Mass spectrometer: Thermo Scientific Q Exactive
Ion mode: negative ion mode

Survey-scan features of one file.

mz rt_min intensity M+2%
351.221 2.36 1.7e6 -
279.385 2.36 1.7e6 -
163.040 2.36 1.6e6 -
369.265 2.36 1.5e6 -
227.056 2.36 1.3e6 -
228.205 2.36 1.3e6 -
395.244 2.36 1.3e6 -
281.403 2.36 1.2e6 -
289.121 2.36 1.2e6 -
337.238 2.36 1.2e6 -
286.209 2.36 1.0e6 -
397.332 2.36 1.0e6 -
427.343 2.36 9.7e5 -
426.331 2.36 9.0e5 -
303.405 2.36 8.5e5 -
891.531 2.36 8.1e5 -
341.306 2.36 8.1e5 -
301.239 2.36 7.6e5 -
129.092 2.36 7.0e5 -
317.250 2.36 7.0e5 -
437.291 2.36 5.8e5 -
134.895 2.36 5.8e5 -
255.631 2.36 5.4e5 -
249.150 2.36 4.9e5 -
199.061 2.36 4.9e5 -
920.566 2.36 4.9e5 -
269.066 2.36 4.6e5 -
267.124 2.36 4.4e5 -
397.296 2.36 1.7e6 -
371.281 2.36 1.6e6 -
425.291 2.36 1.1e6 -
413.328 2.36 9.8e5 -
441.358 2.36 6.8e5 -
467.301 2.36 6.3e5 -
423.276 2.36 5.4e5 -
410.299 2.36 5.1e5 -
307.119 2.36 4.7e5 -
183.066 2.36 4.6e5 -
411.203 2.36 4.5e5 -
309.134 2.36 4.4e5 -
107.050 2.36 4.3e5 -
314.206 2.36 4.1e5 -
187.098 2.36 3.9e5 -
347.171 2.36 3.2e5 -
299.201 2.37 1.7e6 -
395.280 2.37 8.2e5 -
259.155 2.37 7.2e5 -
446.276 2.37 5.1e5 -
293.139 2.37 5.1e5 -
495.333 2.37 4.9e5 -
201.041 2.37 4.5e5 -
300.190 2.37 3.4e5 -
309.098 2.37 3.3e5 -
223.171 2.37 1.0e6 -
328.163 2.37 6.7e5 -
287.222 2.37 5.3e5 -
279.414 2.37 4.0e5 -
155.035 2.37 3.8e5 -
273.207 2.38 5.0e5 -
243.051 2.38 4.7e5 -
553.484 2.38 3.0e5 -
245.140 2.39 5.9e5 -
300.205 2.39 4.9e5 -
407.317 2.39 4.5e5 -
453.322 2.39 4.4e5 -
303.145 2.39 3.6e5 -
224.028 2.39 3.3e5 -
367.140 2.39 2.9e5 -
211.061 2.39 1.5e6 -
323.223 2.39 1.3e6 -
381.265 2.39 1.0e6 -
439.307 2.39 9.1e5 -
242.122 2.39 7.8e5 -
341.170 2.39 7.7e5 -
483.369 2.39 7.1e5 -
697.319 2.39 6.5e5 -
329.170 2.39 4.4e5 -
337.129 2.39 2.9e5 -
120.038 2.39 2.5e5 -
295.228 2.40 1.3e6 -
313.275 2.40 9.5e5 -
253.123 2.40 4.8e5 -
201.113 2.40 4.5e5 -
428.310 2.40 2.8e5 -
179.012 2.40 6.5e5 -
317.212 2.40 4.5e5 -
211.098 2.40 4.2e5 -
409.260 2.40 4.1e5 -
223.098 2.40 3.8e5 -
281.398 2.40 3.8e5 -
221.082 2.41 5.7e5 -
521.384 2.41 4.7e5 -
359.223 2.41 3.9e5 -
130.059 2.41 3.7e5 -
328.222 2.41 3.3e5 -
411.348 2.42 1.3e6 -
425.364 2.42 5.8e5 -
153.092 2.42 5.1e5 -
461.364 2.42 4.6e5 -
293.213 2.42 4.5e5 -
116.929 2.42 2.5e5 -
166.040 2.42 7.6e5 -
225.062 2.42 5.8e5 -
101.061 2.43 6.7e5 -
197.155 2.43 4.0e5 -
233.155 2.43 1.1e6 -
319.228 2.43 1.1e6 -
244.101 2.43 1.0e6 -
149.010 2.43 7.1e5 -
309.207 2.43 5.1e5 -
276.117 2.43 3.8e5 -
295.192 2.44 1.1e6 -
923.505 2.44 6.4e5 -
166.124 2.44 2.8e5 -
259.082 2.44 1.7e6 -
257.176 2.44 1.5e6 -
352.125 2.44 4.6e5 -
385.296 2.45 1.7e6 -
151.076 2.45 4.3e5 -
387.098 2.45 3.2e5 -
186.158 2.45 2.9e5 -
274.101 2.45 7.5e5 -
213.041 2.45 3.9e5 -
120.038 2.45 2.9e5 -
208.062 2.46 5.7e5 -
316.185 2.46 3.8e5 -
213.113 2.46 3.6e5 -
511.400 2.46 3.4e5 -
155.108 2.46 3.0e5 -
314.078 2.46 1.4e6 -
290.133 2.46 1.2e6 -
497.385 2.46 7.0e5 -
297.048 2.46 5.7e5 -
267.197 2.46 5.3e5 -
462.254 2.46 4.7e5 -
455.338 2.47 1.6e6 -
315.075 2.47 1.1e6 -
231.124 2.47 9.7e5 -
312.227 2.47 9.5e5 -
91.022 2.47 9.3e5 -
285.244 2.47 6.9e5 -
924.508 2.47 4.2e5 -
265.181 2.47 4.1e5 -
336.130 2.47 3.3e5 -
138.020 2.47 1.5e6 -
253.181 2.47 1.3e6 -
339.218 2.47 1.2e6 -
399.311 2.47 1.2e6 -
298.211 2.47 7.7e5 -
381.229 2.47 6.8e5 -
203.056 2.47 5.9e5 -
637.542 2.47 5.8e5 -
443.338 2.47 3.9e5 -
483.259 2.47 3.7e5 -
337.202 2.47 3.7e5 -
361.238 2.47 3.6e5 -
441.286 2.48 1.3e6 -
613.506 2.48 1.2e6 -
254.148 2.48 8.0e5 -
221.155 2.48 7.6e5 -
242.184 2.48 5.9e5 -
529.446 2.48 5.0e5 -
525.379 2.48 4.4e5 -
539.395 2.48 7.4e5 -
384.248 2.48 4.2e5 -
479.374 2.49 1.5e6 -
417.060 2.49 1.2e6 -
209.155 2.49 1.2e6 -
389.055 2.49 1.2e6 -
133.992 2.49 1.1e6 -
418.596 2.49 9.8e5 -
441.323 2.49 9.8e5 -
469.317 2.49 9.5e5 -
513.379 2.49 5.0e5 -
399.275 2.50 1.4e6 -
385.259 2.50 1.4e6 -
483.333 2.50 1.1e6 -
353.233 2.50 1.0e6 -
457.227 2.50 6.5e5 -
453.286 2.50 5.7e5 -
527.359 2.50 5.4e5 -
295.119 2.50 5.1e5 -
525.343 2.50 4.1e5 -
427.271 2.50 1.6e6 -
383.317 2.50 1.4e6 -
397.259 2.50 1.2e6 -
585.474 2.50 1.1e6 -
483.296 2.50 9.0e5 -
250.019 2.50 7.7e5 -
461.291 2.50 6.9e5 -
431.338 2.50 5.7e5 -
661.542 2.50 5.3e5 -
511.364 2.50 5.2e5 -
541.374 2.50 4.3e5 -
383.244 2.51 1.6e6 -
249.027 2.51 1.5e6 -
499.327 2.51 9.8e5 -
425.254 2.51 7.9e5 -
586.513 2.51 7.8e5 -
401.146 2.51 5.1e5 -
